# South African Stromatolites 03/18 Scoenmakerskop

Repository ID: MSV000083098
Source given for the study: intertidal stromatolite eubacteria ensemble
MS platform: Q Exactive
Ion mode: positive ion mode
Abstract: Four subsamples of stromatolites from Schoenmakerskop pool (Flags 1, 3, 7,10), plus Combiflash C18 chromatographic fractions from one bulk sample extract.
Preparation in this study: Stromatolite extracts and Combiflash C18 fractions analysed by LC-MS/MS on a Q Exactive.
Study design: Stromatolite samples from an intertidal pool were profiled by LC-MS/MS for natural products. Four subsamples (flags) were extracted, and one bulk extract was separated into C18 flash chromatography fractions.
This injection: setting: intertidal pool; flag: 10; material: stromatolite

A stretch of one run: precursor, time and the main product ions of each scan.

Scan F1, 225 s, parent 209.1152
84.9599 (67), 85.0727 (2), 85.9634 (8), 102.9705 (12), 120.9811 (4), 125.9864 (8), 126.9899 (3), 143.9969 (16), 145.0004 (11), 151.0734 (13), 162.0072 (2), 191.1045 (9), 209.1152 (100)

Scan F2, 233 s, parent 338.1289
98.0714 (100), 306.1022 (75), 338.1289 (20)

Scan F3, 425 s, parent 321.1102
98.9854 (2), 166.0938 (2), 169.9131 (2), 290.0809 (18), 321.1100 (100)

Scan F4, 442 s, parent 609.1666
91.0547 (2), 95.9278 (2), 107.0495 (3), 121.0282 (6), 137.0598 (100), 359.1187 (4), 361.1336 (10), 371.1165 (6), 374.1075 (2), 387.1125 (4), 388.1204 (7), 389.1289 (22), 399.1154 (3), 411.1232 (2), 416.1162 (18), 417.1240 (48), 429.1286 (3), 449.1265 (6), 461.1479 (3), 529.0799 (2), 549.1446 (7)

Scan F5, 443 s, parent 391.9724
75.9050 (3), 89.0892 (4), 90.9768 (15), 96.0892 (3), 140.0033 (4), 149.0234 (32), 150.0269 (17), 205.9099 (4), 238.1632 (4), 282.9053 (5), 391.9718 (100)

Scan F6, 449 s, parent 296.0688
95.0605 (7), 154.1241 (4), 179.1185 (16), 296.0684 (100)

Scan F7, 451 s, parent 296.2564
95.0604 (6), 109.0761 (1), 141.0662 (1), 150.0788 (4), 151.1232 (1), 161.1078 (1), 164.0948 (1), 179.1180 (21), 232.9290 (1), 267.1373 (2), 296.2562 (100)

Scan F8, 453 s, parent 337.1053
111.9251 (2), 151.8844 (3), 296.0687 (41), 296.2564 (32), 337.1050 (100)

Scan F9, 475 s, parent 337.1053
98.0204 (3), 156.0826 (3), 160.9925 (3), 280.1037 (4), 290.1247 (10), 293.7840 (3), 309.1800 (3), 319.1635 (55), 337.1049 (100)

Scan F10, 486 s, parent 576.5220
96.0812 (2), 128.1189 (2), 268.3004 (2), 334.3222 (3), 335.3416 (5), 336.3365 (4), 360.3372 (2), 361.3204 (2), 363.3388 (5), 377.3641 (40), 378.3459 (4), 393.3604 (6), 395.3740 (24), 398.3737 (3), 405.3587 (8), 423.3691 (31), 491.4308 (7), 508.4561 (6), 576.5214 (100)

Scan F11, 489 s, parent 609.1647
121.0284 (7), 137.0598 (100), 165.0548 (4), 176.9941 (3), 200.9524 (3), 295.0853 (4), 303.9587 (4), 343.1235 (6), 359.1168 (3), 361.1331 (12), 371.1187 (7), 388.1211 (12), 389.1289 (40), 399.1152 (4), 416.1161 (19), 417.0729 (6), 417.1244 (69), 444.1117 (4), 473.1516 (6), 521.1519 (4), 544.6047 (4)

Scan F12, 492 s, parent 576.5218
81.0107 (2), 96.0809 (6), 192.7840 (3), 236.8790 (2), 294.3157 (5), 305.0754 (2), 321.3270 (3), 335.3431 (7), 336.3368 (7), 351.3396 (4), 363.3400 (6), 365.3644 (4), 377.3640 (58), 378.3492 (7), 381.3487 (3), 393.3598 (5), 395.3736 (38), 405.3600 (12), 423.3704 (33), 491.4326 (6), 508.4571 (6), 522.2908 (3), 567.1967 (2), 576.5213 (100)

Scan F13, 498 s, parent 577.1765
274.0867 (2), 489.1611 (3), 490.1680 (10), 506.1625 (4), 517.1537 (8), 518.1626 (12), 533.1480 (5), 534.1576 (100), 545.1498 (8), 546.1572 (19), 547.1659 (6), 549.1808 (59), 577.1760 (57)

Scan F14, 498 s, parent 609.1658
121.0284 (6), 131.9853 (2), 137.0598 (100), 146.1730 (2), 152.0325 (2), 181.0791 (2), 293.8608 (2), 295.0859 (3), 338.2077 (3), 349.1527 (3), 359.1191 (4), 361.1353 (8), 371.1196 (5), 387.1131 (7), 388.1206 (6), 389.1289 (24), 416.1148 (14), 417.1241 (41), 429.1258 (4), 441.1253 (7), 449.1242 (3), 486.1986 (2), 549.1490 (8)

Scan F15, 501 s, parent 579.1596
121.0285 (11), 226.7901 (4), 244.0759 (17), 272.0708 (17), 274.0876 (7), 339.3825 (4), 387.1118 (8), 389.1288 (5), 411.1130 (6), 413.1294 (7), 433.1195 (10), 439.1081 (9), 457.1171 (31), 489.1597 (12), 505.1551 (23), 515.1401 (9), 516.1480 (23), 517.1548 (72), 520.1628 (5), 533.1494 (74), 535.1621 (16), 536.1658 (49), 544.1442 (11), 547.1629 (7), 548.1642 (7), 551.1890 (32), 560.1390 (8), 561.1448 (100)

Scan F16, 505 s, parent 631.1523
137.0598 (11), 159.0419 (11), 312.0634 (100), 326.0793 (5), 327.0873 (9), 438.0980 (16), 439.1053 (19), 467.0986 (4), 479.1004 (13), 494.1249 (6), 495.0928 (6), 599.1561 (2), 631.1522 (12)

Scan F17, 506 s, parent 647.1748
91.0859 (4), 137.0604 (6), 159.0422 (7), 245.8308 (5), 279.9677 (4), 312.0639 (28), 328.0366 (100), 336.0628 (10), 342.7944 (4), 343.0605 (18), 439.1047 (26), 454.1267 (10), 482.1209 (9), 483.1310 (4), 491.0436 (5), 511.1269 (48), 553.2319 (6), 647.1712 (9)

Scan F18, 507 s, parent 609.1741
121.0283 (6), 137.0598 (100), 160.0759 (7), 361.1333 (8), 371.1180 (3), 385.1352 (9), 387.1128 (4), 388.1207 (6), 389.1291 (17), 399.1109 (3), 401.1248 (2), 412.1210 (3), 413.1299 (15), 414.1359 (3), 416.1151 (12), 417.1237 (34), 429.1242 (2), 441.1234 (42), 449.1251 (3), 473.1505 (23), 489.1559 (4), 490.1669 (9), 506.1607 (5), 517.1550 (3), 518.1614 (3), 534.1555 (6), 545.1484 (9), 549.1852 (14)

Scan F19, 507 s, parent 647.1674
155.9453 (2), 159.0418 (3), 296.8237 (2), 301.7076 (2), 312.0633 (10), 315.3499 (3), 328.0370 (100), 343.0618 (20), 387.9279 (3), 439.1056 (8), 454.1349 (3), 511.1279 (19), 647.1631 (7)

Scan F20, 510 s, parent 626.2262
84.0443 (2), 389.1247 (3), 426.9874 (3), 432.1422 (6), 481.1877 (27), 489.1559 (2), 490.1661 (10), 501.1558 (2), 506.1628 (3), 517.1548 (6), 518.1613 (12), 533.1464 (3), 534.1578 (100), 544.1310 (2), 545.1503 (8), 546.1588 (18), 549.1815 (63), 577.1754 (83), 594.1811 (3)

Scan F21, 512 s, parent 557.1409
114.9936 (5), 171.0060 (4), 254.0430 (14), 297.8784 (5), 304.0973 (12), 312.0663 (8), 379.9785 (5), 406.9103 (5), 438.0970 (11), 497.1118 (14), 498.1202 (13), 525.1036 (9), 557.1462 (100)

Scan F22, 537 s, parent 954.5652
81.9798 (4), 86.0604 (9), 110.9088 (4), 185.1288 (47), 213.1234 (48), 219.1807 (4), 269.2829 (4), 275.1400 (33), 298.1765 (100), 298.2086 (7), 388.1877 (33), 397.2479 (18), 487.2551 (44), 572.3077 (70), 671.3773 (49), 683.7473 (5), 756.4294 (23), 835.6863 (4)

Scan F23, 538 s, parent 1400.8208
86.0604 (5), 185.1286 (33), 213.1236 (45), 270.1830 (3), 275.1392 (31), 298.1765 (100), 383.2284 (2), 388.1869 (31), 397.2452 (19), 459.2610 (3), 487.2552 (37), 572.3082 (60), 671.2689 (3), 671.3768 (41), 756.2910 (3), 756.4295 (47), 869.5125 (13), 954.5692 (15)

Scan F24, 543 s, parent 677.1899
91.9017 (2), 91.9068 (3), 137.0598 (3), 150.0778 (5), 219.0628 (18), 247.0597 (2), 298.2737 (2), 394.8705 (2), 439.1044 (6), 453.1212 (100), 497.1118 (4), 526.1140 (7), 536.4835 (3), 540.1298 (13), 541.1376 (16), 645.1583 (3), 677.1923 (7)

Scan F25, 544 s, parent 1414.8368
86.0601 (5), 91.9064 (3), 128.9094 (3), 185.1287 (36), 208.1450 (3), 213.1234 (49), 245.1548 (3), 275.1383 (20), 284.8520 (3), 298.1424 (5), 298.1764 (100), 367.7385 (4), 388.1867 (31), 397.2461 (22), 487.2560 (34), 493.1765 (3), 494.8415 (3), 519.2539 (3), 572.3083 (66), 591.7448 (3), 671.3754 (41), 756.4286 (43), 778.6454 (3), 869.5136 (12), 952.4603 (4), 968.5764 (15)

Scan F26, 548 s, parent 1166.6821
86.0601 (7), 91.9053 (6), 185.1286 (36), 213.1236 (49), 275.1393 (28), 298.1765 (100), 312.1910 (3), 388.1861 (33), 397.2451 (19), 482.2950 (3), 487.2552 (34), 572.3088 (58), 586.3215 (4), 671.3758 (46), 685.3881 (5), 756.4303 (37), 770.4441 (4), 869.5076 (7), 968.5734 (3)

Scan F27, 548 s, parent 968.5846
86.0602 (5), 185.1287 (44), 213.1229 (50), 270.1813 (5), 275.1395 (34), 298.1763 (100), 388.1870 (33), 397.2449 (18), 487.2558 (31), 572.3075 (62), 671.3778 (49), 756.4254 (17)

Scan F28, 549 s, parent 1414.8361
76.0417 (5), 86.0599 (9), 89.9524 (6), 91.9042 (12), 121.9240 (6), 185.1286 (39), 213.1233 (49), 218.8023 (5), 238.1248 (6), 275.1388 (16), 292.1495 (5), 298.1765 (100), 388.1875 (37), 397.2451 (23), 487.2560 (32), 572.3096 (59), 586.0659 (6), 671.3760 (42), 756.4283 (44), 968.5758 (22)

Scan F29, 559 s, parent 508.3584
81.0700 (2), 95.0859 (5), 97.0283 (3), 135.1168 (2), 149.1327 (3), 170.0578 (19), 174.1494 (2), 304.1770 (3), 339.2901 (26), 367.3172 (2), 405.2978 (24), 421.2929 (100), 508.3620 (54)

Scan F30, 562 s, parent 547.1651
383.1182 (2), 396.1256 (4), 397.1337 (15), 398.1421 (21), 412.1200 (2), 425.1282 (4), 473.1658 (3), 474.1736 (2), 489.1590 (3), 490.1673 (10), 491.1754 (53), 501.1600 (2), 502.1655 (3), 518.1590 (6), 519.1701 (98), 547.1644 (100)

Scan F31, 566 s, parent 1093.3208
397.1332 (3), 398.1408 (4), 490.1652 (3), 491.1756 (16), 517.1542 (3), 518.1608 (7), 519.1702 (42), 546.1567 (31), 547.1640 (100), 548.1691 (2)

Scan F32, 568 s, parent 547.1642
396.1261 (2), 397.1336 (9), 398.1418 (13), 425.1287 (2), 473.1651 (2), 474.1725 (2), 489.1586 (2), 490.1664 (7), 491.1751 (35), 501.1573 (2), 502.1642 (3), 518.1586 (8), 519.1698 (73), 547.1634 (100)

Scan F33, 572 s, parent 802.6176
91.9029 (6), 140.0683 (66), 184.0734 (16), 258.8919 (4), 377.3051 (6), 417.2984 (21), 433.1025 (4), 639.2621 (4), 681.5419 (100), 685.5352 (6), 715.5480 (20), 740.6160 (9), 802.6196 (50)

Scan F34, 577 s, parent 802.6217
91.9022 (3), 91.9070 (4), 106.1300 (3), 140.0683 (71), 184.0733 (12), 377.3059 (5), 417.2983 (24), 420.4861 (3), 497.3037 (3), 518.8522 (3), 563.4290 (4), 660.7194 (3), 681.5439 (100), 685.5459 (5), 699.5616 (3), 715.5480 (25), 740.6108 (9), 802.6188 (56)

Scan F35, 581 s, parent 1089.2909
471.1522 (2), 489.1595 (11), 515.1420 (2), 516.1473 (2), 517.1564 (7), 528.1465 (11), 544.1421 (9), 545.1494 (100)

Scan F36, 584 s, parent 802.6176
89.0414 (2), 91.9059 (5), 98.0082 (2), 122.0579 (3), 140.0683 (77), 184.0734 (18), 218.9442 (2), 377.3041 (6), 399.2848 (4), 417.2979 (24), 461.0448 (3), 681.5438 (100), 685.5378 (8), 699.5513 (4), 715.5489 (22), 737.1622 (3), 740.6205 (9), 772.7696 (2), 802.6191 (55)

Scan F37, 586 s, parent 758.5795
86.0966 (10), 124.9996 (5), 184.0735 (100), 236.1493 (6), 474.3776 (2), 671.5218 (17), 684.5555 (3), 758.5901 (22)

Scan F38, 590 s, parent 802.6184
81.0700 (2), 140.0683 (70), 146.9818 (3), 184.0736 (15), 377.3051 (7), 399.2873 (3), 417.2976 (29), 481.1980 (2), 496.3382 (2), 681.5432 (100), 685.5340 (8), 699.5502 (4), 715.5463 (26), 740.6176 (13), 802.6177 (62)

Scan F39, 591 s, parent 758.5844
86.0966 (9), 125.0000 (5), 184.0735 (100), 236.1496 (7), 474.3808 (2), 671.5220 (15), 684.5559 (4), 758.5906 (22)

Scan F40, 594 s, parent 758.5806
86.0965 (9), 124.9999 (5), 184.0734 (100), 236.1495 (7), 474.3766 (3), 671.5217 (16), 684.5530 (3), 758.5912 (25)

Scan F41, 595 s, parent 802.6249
85.0287 (2), 86.0967 (2), 98.0966 (2), 140.0683 (67), 184.0736 (13), 364.3571 (5), 377.3061 (7), 382.3705 (5), 399.2885 (2), 417.2972 (29), 436.3799 (3), 681.5429 (100), 685.5361 (7), 699.5558 (3), 715.5488 (20), 740.6144 (11), 802.6196 (54)

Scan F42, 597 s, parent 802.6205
86.0967 (3), 95.0854 (2), 140.0683 (69), 173.0923 (2), 184.0735 (19), 377.3058 (6), 399.2885 (3), 417.2980 (26), 681.5431 (100), 685.5355 (7), 699.5558 (4), 715.5473 (23), 740.6174 (13), 802.6191 (54)

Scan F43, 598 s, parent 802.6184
86.0967 (5), 122.0579 (2), 140.0683 (67), 173.0923 (2), 184.0736 (24), 377.3062 (5), 399.2877 (3), 417.2983 (24), 436.3788 (3), 681.5430 (100), 685.5410 (6), 699.5528 (2), 715.5480 (23), 740.6169 (13), 802.6170 (62)

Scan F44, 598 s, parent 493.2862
97.0285 (100), 104.9681 (4), 122.9789 (3), 138.9735 (2), 164.9890 (5), 194.9998 (28), 219.0002 (3), 237.0106 (16), 493.2868 (84)

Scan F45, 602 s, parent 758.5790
86.0965 (9), 125.0000 (4), 184.0734 (100), 236.1494 (7), 474.3790 (3), 671.5217 (15), 684.5533 (4)

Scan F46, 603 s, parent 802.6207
86.0967 (4), 124.9999 (2), 140.0682 (69), 184.0735 (46), 377.3049 (6), 399.2879 (2), 417.2976 (26), 681.5428 (100), 685.5380 (8), 699.5572 (3), 715.5491 (21), 740.6170 (13), 758.6303 (3), 802.6172 (53)

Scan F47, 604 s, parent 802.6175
83.0481 (2), 86.0951 (6), 122.0559 (3), 124.9985 (2), 140.0663 (70), 146.9798 (3), 184.0735 (39), 377.3049 (6), 399.2868 (4), 417.2977 (28), 436.3761 (2), 619.4709 (3), 653.5483 (2), 681.5432 (100), 685.5378 (7), 699.5543 (3), 715.5500 (21), 740.6165 (13), 802.6183 (61)

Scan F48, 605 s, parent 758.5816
86.0966 (9), 125.0000 (5), 184.0735 (100), 236.1494 (8), 474.3775 (3), 671.5223 (19), 684.5545 (2), 758.5906 (27)

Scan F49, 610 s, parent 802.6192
86.0967 (4), 114.0889 (3), 140.0683 (73), 146.9820 (3), 184.0734 (20), 377.3054 (7), 399.2879 (3), 417.2984 (29), 619.4727 (3), 681.5435 (100), 685.5368 (8), 699.5573 (3), 715.5501 (21), 740.6179 (13), 802.6184 (55)

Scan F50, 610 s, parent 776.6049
81.0700 (3), 86.0965 (3), 95.0857 (3), 98.0966 (3), 107.0856 (3), 122.0575 (2), 137.0599 (9), 140.0683 (69), 184.0735 (20), 236.1499 (5), 249.1496 (7), 267.1602 (7), 313.2729 (15), 323.1858 (2), 391.2829 (12), 409.3811 (5), 417.2985 (14), 561.4144 (16), 655.5276 (100), 659.5220 (7), 673.5455 (4), 689.5350 (22), 714.6014 (16), 732.6168 (3), 776.6053 (60)

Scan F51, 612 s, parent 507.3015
97.0285 (100), 104.9680 (3), 122.9786 (3), 138.9736 (3), 164.9893 (6), 194.9998 (28), 218.9997 (4), 237.0104 (17), 507.3025 (86)
